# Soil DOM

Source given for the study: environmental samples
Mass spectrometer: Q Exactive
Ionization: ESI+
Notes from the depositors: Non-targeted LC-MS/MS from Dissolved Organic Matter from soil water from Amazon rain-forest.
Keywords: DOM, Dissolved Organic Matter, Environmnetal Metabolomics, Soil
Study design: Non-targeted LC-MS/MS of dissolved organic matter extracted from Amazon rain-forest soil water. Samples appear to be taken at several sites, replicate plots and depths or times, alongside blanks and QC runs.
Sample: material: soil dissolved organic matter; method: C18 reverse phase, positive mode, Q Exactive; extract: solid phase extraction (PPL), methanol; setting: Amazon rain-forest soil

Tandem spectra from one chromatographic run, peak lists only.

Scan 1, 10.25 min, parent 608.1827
91.054:58 240.083:6 287.117:4 289.132:40 304.026:26 320.096:8 335.120:100

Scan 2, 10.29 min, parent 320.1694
83.885:9 116.052:49 117.054:44 141.963:9 167.994:11 172.115:100 179.053:10 240.042:9 302.157:13 320.168:13

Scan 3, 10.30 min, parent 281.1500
105.033:8 175.075:100 235.111:5 235.147:4 263.142:95 281.152:54

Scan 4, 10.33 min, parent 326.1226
81.069:8 153.946:8 167.993:53 186.220:12 229.098:11 234.040:40 252.050:100 270.059:56 308.109:8

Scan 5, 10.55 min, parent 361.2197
129.018:6 134.096:4 188.106:10 264.137:4 268.168:4 275.116:7 288.136:20 290.140:5 303.148:10 305.163:100

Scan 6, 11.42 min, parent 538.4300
89.059:7 281.294:14 282.275:42 283.258:100 283.287:17 299.304:8 300.308:10

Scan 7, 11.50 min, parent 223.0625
86.020:5 91.912:9 150.993:8 156.167:6 223.063:100

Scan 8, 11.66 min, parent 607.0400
91.054:100 135.026:22 167.993:8 196.111:28 211.958:78 229.969:11 302.010:18 304.007:19 335.993:21 607.037:18

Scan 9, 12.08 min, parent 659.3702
91.054:100 123.026:4 152.982:25 240.083:7 272.054:15 304.027:55

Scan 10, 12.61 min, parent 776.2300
91.057:75 167.055:26 223.063:33 225.042:25 285.008:60 299.060:94 355.069:100 359.027:66 371.100:32 429.087:24

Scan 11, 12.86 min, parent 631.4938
91.054:36 91.912:5 349.974:6 362.187:17 418.245:48 474.310:100 530.374:61 545.722:5 586.431:41 617.442:5

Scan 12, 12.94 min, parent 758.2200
91.057:37 149.044:13 167.055:37 225.042:20 239.094:24 281.048:12 299.060:100 344.975:13 359.027:41 415.036:13

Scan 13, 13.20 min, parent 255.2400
130.159:100 156.138:11 255.242:43
